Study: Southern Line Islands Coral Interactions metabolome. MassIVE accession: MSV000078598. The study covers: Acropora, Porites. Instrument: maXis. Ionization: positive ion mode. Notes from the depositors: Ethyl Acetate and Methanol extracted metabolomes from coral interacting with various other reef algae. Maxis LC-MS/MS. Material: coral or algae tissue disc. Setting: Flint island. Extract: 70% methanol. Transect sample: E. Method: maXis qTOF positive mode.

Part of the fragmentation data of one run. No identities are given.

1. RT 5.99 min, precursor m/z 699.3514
{"mass": [112.0357, 117.0476, 135.0025, 145.0458, 220.1781, 285.2250, 288.9201, 300.1731, 437.1807, 437.1897, 444.2340, 453.2184, 477.4007, 480.7900, 522.3470, 527.8062, 537.3027, 597.1678, 611.5282, 696.3333, 697.3382, 699.3511], "intensity": [6, 6, 7, 5, 5, 6, 6, 6, 9, 11, 5, 7, 7, 6, 6, 6, 6, 6, 7, 7, 38, 100]}

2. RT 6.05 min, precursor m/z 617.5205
{"mass": [94.0632, 155.0134, 175.1500, 184.0637, 219.0551, 231.1297, 257.0480, 281.2640, 283.0493, 320.2587, 321.2034, 321.2572, 324.1953, 338.8350, 338.9962, 341.2058, 371.2745, 433.3332, 433.6979, 439.9835, 444.8228, 456.1610], "intensity": [13, 12, 13, 12, 20, 14, 15, 14, 14, 100, 18, 40, 15, 12, 15, 14, 13, 14, 15, 12, 16, 13]}

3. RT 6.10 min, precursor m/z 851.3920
{"mass": [117.0862, 199.1297, 201.0695, 262.1780, 288.9215, 308.3351, 348.2627, 435.1813, 435.2727, 437.1935, 438.1917, 439.1797, 440.1905, 441.1975, 446.2621, 493.2328, 586.1921, 761.7722, 775.2959, 831.9403, 847.3445, 848.5037], "intensity": [13, 14, 13, 13, 15, 12, 11, 10, 11, 100, 26, 12, 12, 12, 11, 17, 16, 12, 16, 11, 12, 12]}

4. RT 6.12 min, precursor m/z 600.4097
{"mass": [107.0881, 132.1027, 165.0066, 173.1348, 185.1338, 201.1598, 215.0166, 260.0842, 294.0628, 322.2653, 345.1570, 347.1715, 379.9442, 423.3056, 437.2146, 495.5605, 533.2744, 534.2808, 582.4004, 583.3914, 584.4086, 586.6451], "intensity": [19, 16, 19, 21, 17, 17, 15, 17, 17, 20, 19, 19, 21, 16, 15, 15, 39, 20, 100, 53, 33, 15]}

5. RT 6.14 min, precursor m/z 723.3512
{"mass": [109.1016, 157.1089, 161.1662, 173.1323, 189.1226, 217.1644, 303.2430, 356.6515, 390.3068, 401.2428, 408.2782, 437.2082, 487.8156, 497.9609, 528.8177, 531.0898, 567.7441, 589.8655, 601.2653, 662.7925, 699.3303, 723.3589], "intensity": [16, 10, 11, 12, 11, 16, 12, 13, 13, 11, 10, 11, 11, 13, 12, 13, 11, 12, 11, 10, 10, 100]}

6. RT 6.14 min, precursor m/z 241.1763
{"mass": [54.0770, 101.9487, 123.0772, 143.0845, 145.1057, 156.0231, 159.0257, 171.1043, 172.1104, 174.9862, 179.8668, 184.1173, 186.1075, 194.0066, 205.0146], "intensity": [50, 47, 43, 36, 44, 51, 50, 100, 83, 44, 45, 31, 57, 48, 23]}

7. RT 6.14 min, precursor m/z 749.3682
{"mass": [199.1214, 224.9855, 247.1595, 263.1976, 277.2023, 358.1603, 360.2464, 366.0989, 434.9825, 437.0964, 437.8347, 438.1999, 449.6620, 485.6552, 512.2883, 560.7094, 570.5219, 636.3149, 652.3655, 654.7162, 747.3668, 749.3742], "intensity": [20, 24, 14, 14, 14, 22, 16, 16, 22, 19, 16, 23, 17, 21, 19, 14, 19, 16, 16, 19, 14, 100]}

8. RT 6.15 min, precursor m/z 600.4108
{"mass": [119.0826, 195.0949, 202.1634, 245.0457, 289.1214, 293.1320, 334.2785, 348.1776, 358.8575, 377.1294, 383.6586, 428.1849, 428.8564, 428.9389, 447.7479, 506.3055, 517.3779, 533.2585, 535.2766, 546.1479, 582.4073, 583.4105], "intensity": [25, 23, 24, 24, 25, 27, 30, 22, 24, 27, 34, 34, 24, 25, 27, 32, 24, 27, 38, 24, 100, 23]}

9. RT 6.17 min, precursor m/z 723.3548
{"mass": [122.1559, 125.0925, 126.8281, 131.0884, 177.0352, 187.1162, 219.1369, 254.1040, 261.0322, 321.0520, 334.2740, 341.1938, 358.1943, 363.6923, 401.2070, 405.0312, 427.2011, 589.2663, 640.3127, 649.1516, 658.2196, 723.3557], "intensity": [23, 20, 19, 21, 20, 21, 19, 23, 19, 19, 32, 23, 27, 24, 19, 24, 24, 19, 24, 19, 20, 100]}

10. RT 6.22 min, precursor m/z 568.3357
{"mass": [123.0465, 147.9780, 158.9833, 183.9609, 184.0755, 185.0896, 186.0779, 245.1988, 257.1499, 265.9726, 278.1647, 285.1729, 301.9972, 324.2667, 341.1944, 363.1921, 381.2538, 391.2912, 403.6592, 438.2438, 447.1594, 453.0499], "intensity": [11, 11, 11, 13, 100, 23, 12, 11, 12, 12, 15, 16, 11, 11, 13, 11, 11, 14, 12, 11, 11, 12]}

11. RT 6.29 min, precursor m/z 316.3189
{"mass": [99.0795, 102.0924, 105.0345, 106.0889, 139.0167, 149.0567, 150.0598, 156.0780, 159.1213, 179.0805, 181.1238, 203.9391, 219.1401, 254.2091, 255.1270, 260.9136, 272.3233, 288.8918, 296.3033, 298.3094, 299.3293, 316.3225], "intensity": [21, 69, 17, 39, 23, 21, 22, 20, 19, 17, 21, 23, 19, 18, 19, 21, 26, 25, 18, 21, 21, 100]}

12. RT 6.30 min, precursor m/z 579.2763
{"mass": [219.0636, 230.9902, 240.1018, 249.3142, 270.1370, 282.9886, 293.2381, 311.2078, 318.1987, 335.2754, 341.0444, 342.0588, 353.2673, 354.2703, 354.3098, 355.2826, 371.0707, 395.2973, 423.1060, 436.2043, 464.0712, 511.2990], "intensity": [20, 23, 17, 16, 15, 16, 17, 15, 16, 15, 18, 16, 100, 26, 19, 15, 16, 16, 15, 16, 16, 19]}

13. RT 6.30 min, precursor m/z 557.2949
{"mass": [104.1065, 112.9859, 141.1581, 166.1698, 173.0173, 184.0742, 195.0618, 221.2282, 239.2387, 240.2447, 243.2113, 257.2652, 265.1195, 269.0520, 290.2092, 307.1656, 313.1560, 313.2716, 315.2742, 380.6826, 481.3626, 499.2816], "intensity": [64, 20, 18, 21, 22, 20, 20, 22, 81, 34, 18, 22, 19, 18, 18, 20, 22, 100, 30, 19, 19, 24]}

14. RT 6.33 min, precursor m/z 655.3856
{"mass": [117.0926, 125.1324, 163.0565, 164.8864, 239.2361, 240.2461, 313.2723, 314.2732, 331.2849, 333.9129, 373.1313, 390.2748, 392.3102, 396.3138, 430.8779, 448.1517, 462.0612, 482.2438, 525.2806, 531.2955, 541.1862, 607.2872], "intensity": [32, 29, 44, 38, 70, 34, 100, 36, 33, 29, 41, 29, 29, 32, 30, 34, 34, 30, 29, 41, 29, 33]}

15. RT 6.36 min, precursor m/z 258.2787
{"mass": [91.9094, 105.0669, 109.0121, 111.0875, 121.9689, 132.9039, 133.0610, 135.1134, 138.9647, 139.0117, 140.1121, 155.0871, 160.9539, 168.9311, 171.1036, 172.1085, 184.1117, 188.0155, 206.9396, 222.9628, 236.9602, 256.2065], "intensity": [25, 21, 20, 25, 23, 21, 21, 21, 21, 24, 21, 20, 22, 21, 100, 39, 67, 21, 21, 22, 28, 99]}

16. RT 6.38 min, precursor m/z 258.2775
{"mass": [102.9701, 105.0697, 107.0841, 118.9284, 123.0838, 163.9780, 165.0937, 170.0922, 171.1037, 174.9888, 185.1286, 186.1129, 186.9718, 195.9632, 201.0838, 214.9293, 217.9335, 223.0106, 234.9407, 253.9359, 256.2041, 256.2971], "intensity": [29, 35, 33, 36, 36, 38, 29, 30, 100, 31, 40, 38, 36, 33, 40, 34, 33, 30, 32, 32, 95, 60]}

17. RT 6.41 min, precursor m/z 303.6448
{"mass": [104.1042, 111.0184, 131.0827, 132.0244, 143.0916, 155.0724, 156.0455, 158.0308, 162.9474, 164.1208, 171.1138, 175.0493, 181.0700, 199.1271, 201.0951, 206.1247, 208.0063, 237.9720, 249.0185, 279.0112, 285.2964, 300.9115], "intensity": [100, 26, 28, 32, 66, 31, 35, 34, 32, 26, 36, 37, 29, 28, 28, 28, 28, 30, 26, 28, 32, 26]}

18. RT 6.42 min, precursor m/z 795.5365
{"mass": [104.1063, 165.0758, 184.0712, 218.9248, 293.1661, 345.0169, 357.8440, 365.2045, 395.1622, 409.0226, 420.1588, 421.2407, 511.2303, 517.0339, 535.2305, 563.3990, 590.3199, 628.1876, 716.7060, 719.0204, 762.1355, 795.5449], "intensity": [24, 19, 27, 19, 18, 18, 23, 25, 23, 20, 23, 19, 20, 23, 15, 18, 18, 17, 15, 16, 24, 100]}

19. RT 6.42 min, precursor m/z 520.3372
{"mass": [93.0695, 104.1068, 135.0604, 137.1408, 146.9836, 147.1194, 151.1492, 184.0734, 235.1099, 253.1471, 263.0555, 293.1763, 302.1419, 305.1662, 313.2686, 315.2088, 328.2710, 433.1620, 435.7424, 491.1049, 517.2919, 518.3290], "intensity": [20, 31, 16, 16, 34, 17, 17, 100, 17, 18, 17, 17, 21, 18, 27, 19, 16, 18, 17, 18, 16, 26]}

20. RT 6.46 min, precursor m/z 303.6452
{"mass": [91.1097, 97.9689, 104.1048, 109.0806, 109.1077, 119.0861, 121.1021, 136.9333, 164.0670, 167.0408, 184.0751, 185.0335, 189.1196, 201.1654, 203.1463, 212.2355, 213.0394, 225.8997, 240.1018, 261.0672, 265.9620, 273.1476], "intensity": [38, 39, 41, 49, 37, 70, 60, 82, 39, 45, 100, 40, 41, 44, 48, 100, 42, 38, 76, 43, 38, 38]}

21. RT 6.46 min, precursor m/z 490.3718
{"mass": [98.9821, 104.1075, 105.1076, 105.1280, 132.1039, 133.0645, 133.1081, 140.1397, 161.1306, 177.0932, 181.0269, 203.1434, 235.0608, 250.8936, 255.0214, 291.1110, 293.1214, 328.1803, 428.2254, 429.8240, 431.2449, 490.3739], "intensity": [22, 100, 21, 25, 47, 21, 35, 21, 22, 23, 22, 28, 20, 21, 21, 22, 23, 23, 20, 26, 23, 86]}

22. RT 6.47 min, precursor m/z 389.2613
{"mass": [97.1001, 120.9313, 123.1189, 132.9566, 133.0656, 136.9240, 159.1195, 167.1071, 182.9386, 207.0083, 236.1636, 244.1115, 252.9469, 294.9165, 304.1722, 308.8799, 312.1416, 341.0352, 350.8748, 368.8760, 371.2213, 387.2099], "intensity": [85, 83, 85, 75, 100, 87, 68, 91, 94, 72, 74, 89, 74, 70, 70, 72, 79, 77, 75, 72, 81, 77]}

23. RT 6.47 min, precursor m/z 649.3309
{"mass": [105.0709, 105.1056, 145.1079, 154.0848, 220.1424, 293.0533, 307.1996, 308.1003, 312.1802, 313.1234, 331.9626, 367.2037, 389.3041, 390.3080, 469.4879, 495.4362, 507.2456, 525.2834, 565.3131, 590.3481, 591.3351, 610.2357], "intensity": [35, 29, 31, 34, 39, 31, 34, 31, 31, 31, 33, 83, 100, 64, 34, 32, 35, 30, 32, 31, 35, 32]}

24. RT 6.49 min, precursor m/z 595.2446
{"mass": [104.1073, 117.0519, 148.1182, 159.0735, 185.0258, 188.1086, 228.9376, 266.9925, 275.1682, 282.9781, 283.0453, 300.9926, 329.0830, 332.2317, 334.2446, 340.2828, 375.0230, 423.2039, 533.2626, 534.2783, 592.8522, 595.2405], "intensity": [26, 29, 28, 28, 35, 26, 26, 28, 26, 57, 29, 26, 33, 26, 28, 27, 43, 27, 62, 30, 27, 100]}

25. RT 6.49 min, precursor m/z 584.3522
{"mass": [104.1104, 113.0620, 147.0833, 169.0012, 179.0777, 214.0154, 262.0882, 263.1558, 285.1117, 301.1776, 307.1455, 335.1877, 354.2668, 395.0992, 421.2409, 469.0190, 482.2984, 512.3112, 525.2783, 525.9288, 526.2860, 527.2861], "intensity": [21, 29, 29, 23, 23, 31, 21, 20, 24, 22, 23, 21, 20, 24, 21, 21, 21, 24, 100, 23, 41, 25]}

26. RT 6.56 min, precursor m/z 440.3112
{"mass": [98.9849, 111.1148, 121.1023, 124.0126, 125.0145, 148.0424, 155.0081, 173.0182, 214.0053, 225.1109, 236.1333, 256.2628, 266.2827, 267.2883, 282.2921, 284.2978, 299.2919, 307.1302, 319.1824, 332.3004, 410.1947, 438.1762], "intensity": [41, 25, 29, 25, 26, 28, 29, 40, 26, 25, 26, 28, 100, 25, 27, 30, 28, 25, 33, 27, 28, 38]}

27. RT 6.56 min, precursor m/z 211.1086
{"mass": [98.9852, 106.9461, 122.0217, 136.9283, 150.9462, 154.9435, 154.9633, 157.1039, 158.8224, 164.9888, 169.0943, 179.0376, 204.9661], "intensity": [100, 28, 33, 28, 29, 29, 32, 40, 4, 25, 21, 19, 27]}

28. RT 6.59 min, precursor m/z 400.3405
{"mass": [91.0547, 101.0783, 136.9474, 140.9569, 144.1005, 162.0518, 165.1346, 169.1098, 187.1188, 204.9975, 217.0822, 227.0111, 233.0956, 239.2386, 243.1395, 248.1178, 290.9008, 296.2984, 299.0063, 301.1324, 302.0311, 374.1628], "intensity": [24, 29, 27, 24, 23, 23, 24, 25, 32, 25, 32, 26, 27, 25, 28, 28, 23, 100, 27, 24, 29, 25]}

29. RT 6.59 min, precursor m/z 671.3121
{"mass": [146.9842, 149.1323, 156.1374, 194.1730, 237.1069, 239.0693, 275.2043, 283.0198, 351.9423, 375.1914, 387.2887, 389.2553, 464.1433, 488.2508, 491.2577, 527.3397, 553.2969, 601.2518, 603.2531, 611.2082, 669.4080, 671.3146], "intensity": [40, 47, 54, 48, 41, 42, 48, 100, 51, 43, 42, 39, 42, 40, 68, 39, 43, 48, 43, 44, 43, 100]}

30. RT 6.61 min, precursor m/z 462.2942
{"mass": [120.9656, 145.9981, 156.9868, 176.9875, 189.1282, 215.0870, 268.0439, 275.1584, 292.1244, 325.2699, 335.1840, 339.2888, 340.3196, 401.2350, 412.2898, 417.2360, 418.2422, 419.2517, 420.2580, 435.2126, 448.7975, 460.2371], "intensity": [12, 11, 13, 22, 12, 10, 10, 11, 10, 13, 12, 24, 13, 18, 10, 31, 11, 100, 24, 16, 11, 12]}

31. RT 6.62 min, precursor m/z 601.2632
{"mass": [123.0839, 139.0377, 169.0918, 184.0686, 242.2777, 273.1119, 286.9901, 333.2883, 335.2199, 372.8399, 388.9909, 393.2577, 395.3286, 467.0211, 475.0339, 508.2378, 531.1865, 541.8172, 552.7591, 569.9329, 599.2691, 601.2690], "intensity": [25, 24, 25, 27, 32, 27, 26, 34, 24, 31, 30, 26, 24, 27, 27, 25, 29, 31, 28, 25, 31, 100]}

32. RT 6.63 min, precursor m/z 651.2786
{"mass": [96.0579, 98.9864, 133.1039, 172.1232, 173.0163, 175.0391, 177.1282, 215.1777, 279.1281, 300.3081, 335.0714, 351.2189, 357.1408, 371.2087, 387.2111, 389.3057, 397.9055, 407.2485, 425.2675, 426.2676, 649.4036, 651.2705], "intensity": [20, 21, 25, 20, 22, 23, 21, 21, 20, 23, 21, 20, 22, 20, 20, 37, 20, 21, 100, 58, 28, 33]}

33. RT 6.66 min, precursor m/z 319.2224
{"mass": [102.0956, 104.1083, 109.1058, 112.9919, 132.0932, 136.9383, 144.9909, 145.0628, 154.0432, 180.9533, 184.0715, 190.8952, 192.9545, 224.8904, 227.0655, 236.9786, 239.0944, 244.0190, 246.9127, 260.0014, 273.1747, 275.2345], "intensity": [41, 100, 37, 49, 36, 36, 35, 42, 48, 63, 42, 36, 54, 41, 40, 36, 37, 40, 35, 50, 35, 35]}

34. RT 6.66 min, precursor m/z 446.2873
{"mass": [104.1053, 130.0074, 150.0503, 157.0518, 167.0288, 175.1049, 193.0904, 207.0318, 212.9994, 237.2575, 245.8786, 261.1773, 267.1618, 291.1696, 368.3574, 387.2659, 389.1953, 398.2634, 401.1693, 402.2727, 443.4003, 446.2878], "intensity": [74, 100, 73, 76, 94, 60, 59, 60, 63, 63, 77, 84, 57, 76, 59, 66, 63, 59, 76, 71, 61, 89]}

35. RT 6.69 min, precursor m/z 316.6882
{"mass": [104.1094, 124.0066, 125.0638, 136.9385, 161.0580, 164.0625, 167.0453, 184.0773, 192.1128, 192.9583, 197.1887, 214.1718, 226.0214, 233.1492, 241.0034, 243.1184, 247.2321, 248.0214, 258.2849, 261.1486, 270.1634, 279.1682], "intensity": [100, 50, 54, 90, 63, 62, 52, 94, 56, 51, 63, 51, 62, 58, 55, 60, 54, 58, 81, 52, 54, 49]}

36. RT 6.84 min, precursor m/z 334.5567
{"mass": [95.0867, 104.0452, 104.1078, 105.1114, 128.1449, 130.0285, 139.0315, 158.0407, 162.9505, 165.0910, 184.0743, 189.0266, 193.0844, 208.0004, 209.0178, 236.9842, 240.0317, 245.1608, 259.0324, 261.1613, 265.0670, 270.1560], "intensity": [34, 27, 100, 27, 26, 22, 37, 25, 24, 21, 84, 26, 23, 21, 31, 21, 25, 22, 21, 24, 23, 24]}

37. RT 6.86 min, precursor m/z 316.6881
{"mass": [104.1044, 123.1216, 151.1495, 153.0568, 162.9452, 167.0459, 184.0878, 190.1920, 195.1342, 204.0415, 225.9932, 236.9757, 238.0524, 248.0338, 248.9845, 261.0134, 261.1678, 261.9081, 266.0343, 296.0568, 301.2126, 314.2772], "intensity": [62, 70, 72, 62, 67, 67, 91, 73, 77, 67, 69, 62, 86, 69, 64, 81, 67, 72, 66, 100, 67, 67]}

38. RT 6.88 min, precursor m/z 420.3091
{"mass": [108.0958, 138.0609, 144.0601, 146.9831, 172.0735, 182.0813, 186.1212, 203.0459, 221.0531, 222.1193, 235.1102, 240.1326, 261.2255, 264.1642, 274.2628, 321.1448, 331.2603, 333.2158, 346.2906, 355.2625, 402.2958, 406.3001], "intensity": [34, 32, 34, 100, 37, 92, 39, 36, 34, 41, 33, 41, 37, 34, 32, 58, 33, 46, 37, 32, 44, 43]}

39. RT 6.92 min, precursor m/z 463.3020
{"mass": [97.1023, 123.0464, 150.0676, 188.0651, 193.0876, 218.0807, 250.1917, 277.1430, 293.3027, 297.1741, 301.0121, 308.3283, 311.1832, 328.0370, 335.1551, 335.1806, 337.1600, 401.2712, 405.2521, 419.1867, 437.1900, 463.3029], "intensity": [8, 10, 7, 7, 10, 9, 8, 9, 7, 7, 8, 8, 7, 7, 9, 7, 8, 7, 7, 13, 12, 100]}

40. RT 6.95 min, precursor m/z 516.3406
{"mass": [104.1071, 105.1079, 132.1047, 136.9337, 156.0979, 185.0422, 188.1497, 209.1018, 222.0845, 223.0974, 238.0584, 323.2387, 334.0229, 347.6584, 395.2578, 400.0323, 433.0881, 457.2693, 457.3102, 458.2786, 459.2812, 513.2266], "intensity": [66, 15, 15, 15, 17, 19, 22, 17, 16, 15, 16, 18, 15, 20, 15, 16, 18, 100, 17, 37, 15, 23]}

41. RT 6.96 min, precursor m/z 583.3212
{"mass": [95.0850, 97.1024, 104.1044, 109.0976, 118.1290, 151.1495, 155.0129, 175.1339, 261.1612, 270.3201, 309.2029, 341.3069, 365.1175, 368.2390, 405.1640, 425.0858, 456.8024, 457.2654, 458.7485, 468.2611, 475.1905, 514.7788], "intensity": [30, 33, 34, 33, 32, 31, 100, 27, 41, 32, 28, 34, 30, 28, 28, 34, 30, 29, 34, 28, 28, 30]}

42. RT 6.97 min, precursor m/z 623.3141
{"mass": [203.0602, 265.0089, 283.0175, 284.0215, 287.3172, 289.1418, 309.2024, 309.2899, 341.2999, 343.3181, 351.1328, 357.0559, 381.2925, 388.2845, 391.2748, 420.1876, 443.2557, 444.2048, 444.2677, 544.4889, 621.4367, 623.3131], "intensity": [21, 32, 95, 24, 23, 19, 20, 26, 36, 21, 22, 65, 29, 22, 20, 21, 44, 20, 21, 21, 25, 100]}

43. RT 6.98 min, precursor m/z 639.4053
{"mass": [117.0972, 162.0620, 212.0446, 212.0736, 249.2197, 278.9914, 313.1451, 324.8901, 339.1089, 345.0133, 346.2714, 419.2171, 447.8239, 459.2554, 503.2604, 529.2203, 549.2410, 575.1906, 610.3577, 611.3907, 637.4231, 639.4023], "intensity": [15, 13, 12, 11, 11, 11, 18, 11, 12, 10, 11, 10, 11, 10, 11, 18, 11, 11, 13, 10, 10, 100]}

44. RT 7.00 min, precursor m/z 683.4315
{"mass": [104.1184, 132.9866, 237.1253, 297.0776, 304.0789, 323.1845, 332.1916, 397.1905, 420.1823, 421.2487, 445.2581, 456.2998, 470.2436, 502.2872, 535.2074, 547.2275, 552.2908, 578.2062, 636.3701, 639.2801, 667.3812, 683.4347], "intensity": [15, 13, 14, 13, 14, 13, 14, 13, 13, 14, 13, 13, 13, 14, 14, 13, 16, 15, 15, 14, 15, 100]}

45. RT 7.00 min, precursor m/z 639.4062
{"mass": [113.0661, 133.1014, 165.1755, 176.8737, 242.0111, 274.8446, 286.3125, 286.9865, 291.2132, 313.1309, 317.0737, 319.1681, 363.2027, 409.1916, 411.1990, 495.2433, 519.3036, 524.2637, 531.0392, 621.2627, 624.3522, 639.4048], "intensity": [8, 9, 11, 8, 8, 8, 7, 9, 8, 8, 8, 8, 11, 9, 8, 14, 10, 9, 12, 8, 8, 100]}

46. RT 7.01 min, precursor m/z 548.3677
{"mass": [112.9975, 119.9311, 120.9703, 121.0694, 135.1159, 177.0010, 179.0695, 184.0758, 188.0293, 208.0014, 270.3094, 287.1247, 334.0915, 335.1546, 341.3063, 342.3035, 393.2287, 433.3235, 441.1226, 443.2547, 445.2665, 461.2634], "intensity": [48, 41, 100, 41, 39, 43, 42, 88, 37, 39, 45, 38, 43, 42, 79, 60, 57, 41, 52, 80, 41, 94]}

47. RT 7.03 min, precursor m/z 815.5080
{"mass": [177.1150, 184.0715, 375.1960, 385.2046, 388.2782, 419.2625, 420.2044, 435.2365, 463.2956, 488.8941, 504.3422, 515.3209, 560.4135, 608.0152, 611.8148, 661.8358, 663.2703, 730.3052, 758.2680, 776.3401, 802.1328, 815.5165], "intensity": [30, 22, 21, 19, 30, 18, 21, 23, 18, 17, 25, 20, 27, 23, 23, 20, 19, 19, 20, 18, 18, 100]}

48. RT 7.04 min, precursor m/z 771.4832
{"mass": [104.1044, 125.0638, 237.1135, 254.8602, 317.1629, 349.1891, 349.2412, 353.1950, 358.2589, 370.9520, 377.2250, 379.1930, 401.2754, 405.2322, 429.9584, 460.3113, 505.2411, 508.3012, 517.8679, 597.7527, 666.0258, 771.4860], "intensity": [10, 13, 13, 12, 11, 17, 11, 11, 15, 11, 11, 16, 12, 11, 11, 13, 11, 15, 14, 12, 12, 100]}

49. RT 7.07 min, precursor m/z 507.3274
{"mass": [104.1268, 116.1077, 150.0675, 184.0773, 186.0074, 199.0348, 227.0656, 263.2078, 265.1034, 291.2380, 371.1667, 394.2693, 407.3145, 445.2660, 446.2886, 447.1384, 449.2578, 454.9328, 490.3557, 505.3233, 505.3665, 507.3307], "intensity": [7, 13, 6, 6, 7, 6, 6, 6, 8, 8, 11, 6, 6, 12, 7, 7, 7, 7, 6, 8, 7, 100]}

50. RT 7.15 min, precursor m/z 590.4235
{"mass": [165.0910, 204.1064, 252.9598, 255.1678, 261.0412, 279.1174, 291.2276, 317.2082, 321.1266, 325.1230, 331.1692, 363.2093, 363.2334, 376.2985, 392.7009, 452.1637, 461.2578, 515.3468, 538.2966, 539.2836, 573.3583, 588.3289], "intensity": [60, 51, 60, 59, 58, 52, 100, 53, 52, 53, 55, 60, 56, 53, 54, 55, 53, 53, 72, 67, 53, 55]}

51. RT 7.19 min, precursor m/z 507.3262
{"mass": [104.1036, 123.0418, 155.0117, 167.9772, 168.0761, 195.9854, 198.0500, 294.3137, 314.3400, 338.3175, 391.1919, 404.6667, 422.1234, 445.2340, 449.2431, 450.2410, 461.2322, 463.2499, 471.4225, 481.2529, 505.3462, 507.3297], "intensity": [5, 3, 4, 6, 3, 3, 4, 5, 3, 5, 3, 3, 3, 4, 19, 5, 3, 12, 3, 3, 3, 100]}

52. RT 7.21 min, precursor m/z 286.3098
{"mass": [123.1214, 130.9503, 133.0878, 136.9312, 138.9654, 148.9594, 156.9746, 158.9765, 174.9822, 176.9746, 177.9103, 178.9814, 178.9957, 181.9870, 182.0072, 183.9795, 185.9881, 194.9940, 196.9704, 197.0056, 214.9901, 217.0095], "intensity": [29, 31, 25, 56, 100, 33, 87, 30, 43, 28, 24, 27, 31, 24, 26, 28, 24, 46, 25, 30, 46, 26]}

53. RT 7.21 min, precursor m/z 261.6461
{"mass": [118.9220, 120.9513, 122.9382, 136.9272, 141.0208, 156.9768, 163.0848, 168.0504, 170.1053, 170.9630, 174.1133, 188.9257, 192.9575, 196.0023, 198.9503, 202.1664, 210.9678, 226.0108, 227.0923, 246.1438, 258.9720, 259.2932], "intensity": [36, 30, 31, 100, 33, 31, 43, 35, 39, 30, 32, 27, 41, 37, 31, 29, 37, 41, 36, 36, 28, 38]}

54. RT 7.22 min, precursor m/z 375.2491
{"mass": [111.0289, 154.9362, 156.0804, 159.1187, 191.9469, 192.9603, 193.1649, 195.0617, 211.1529, 217.1029, 224.0344, 228.9828, 239.0696, 246.1126, 249.1098, 261.9400, 272.9212, 317.1874, 329.1625, 331.2312, 363.0551, 375.2491], "intensity": [13, 16, 15, 17, 12, 16, 16, 14, 19, 13, 24, 20, 19, 14, 16, 14, 14, 19, 14, 14, 14, 100]}

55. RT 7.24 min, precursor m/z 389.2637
{"mass": [115.0196, 133.1016, 136.9295, 136.9895, 139.0777, 154.9363, 166.0953, 176.0596, 178.9579, 193.0046, 193.0931, 197.9859, 210.9757, 214.0871, 249.9494, 250.1760, 281.1167, 303.2122, 312.3218, 333.2812, 342.0735, 387.2541], "intensity": [42, 41, 100, 51, 37, 42, 40, 46, 51, 48, 41, 35, 59, 38, 42, 37, 40, 35, 38, 44, 52, 68]}

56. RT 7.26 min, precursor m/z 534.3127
{"mass": [120.9665, 181.9939, 184.0735, 206.0532, 220.0187, 279.3105, 297.1291, 342.1282, 368.3154, 429.2699, 433.2697, 447.2838, 448.2844, 473.3029, 474.2816, 477.2311, 488.3033, 489.2982, 522.2332, 531.3506, 532.3618, 534.3177], "intensity": [29, 14, 50, 13, 12, 14, 13, 13, 16, 16, 15, 100, 38, 22, 18, 14, 13, 14, 14, 14, 19, 34]}

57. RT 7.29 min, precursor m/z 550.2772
{"mass": [72.9729, 104.1052, 145.0983, 179.1411, 184.0708, 210.9818, 216.1298, 226.0402, 232.1313, 241.9736, 243.0243, 443.2303, 454.3073, 461.2342, 462.2338, 463.2897, 479.2385, 480.2518, 504.2018, 504.2723, 505.2741, 522.2823], "intensity": [27, 37, 26, 24, 49, 29, 31, 25, 27, 24, 25, 50, 25, 100, 29, 27, 52, 53, 24, 87, 31, 29]}

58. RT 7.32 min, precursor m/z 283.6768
{"mass": [104.1068, 104.1222, 112.9922, 118.9215, 136.9273, 150.9615, 168.0394, 172.9127, 184.1092, 192.9535, 195.0303, 205.9355, 213.1553, 217.0141, 226.1476, 226.7613, 228.0372, 228.9729, 230.9498, 244.9483, 247.0429, 280.0767], "intensity": [69, 39, 79, 46, 62, 39, 51, 46, 100, 39, 51, 41, 45, 40, 46, 40, 54, 47, 43, 44, 43, 62]}

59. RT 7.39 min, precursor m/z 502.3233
{"mass": [95.0888, 104.1072, 113.0017, 120.9639, 123.1280, 140.0659, 158.9831, 169.1022, 171.1088, 176.9919, 284.1850, 291.1184, 297.0710, 333.1866, 379.3167, 389.3011, 441.2727, 445.2593, 446.2839, 459.2863, 460.2869, 483.3207], "intensity": [38, 50, 38, 34, 35, 35, 33, 37, 34, 100, 38, 34, 47, 34, 37, 38, 66, 58, 39, 88, 58, 42]}

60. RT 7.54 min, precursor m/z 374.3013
{"mass": [122.0702, 123.0794, 125.1259, 151.0025, 172.9439, 177.0009, 177.0936, 186.1048, 193.0847, 203.1013, 217.9924, 237.0244, 237.1133, 257.1559, 261.1449, 268.3080, 309.0974, 314.2380, 315.0782, 319.2146, 332.9069, 359.1670], "intensity": [94, 77, 75, 89, 77, 68, 77, 58, 100, 98, 79, 89, 100, 91, 72, 91, 85, 64, 68, 77, 77, 72]}
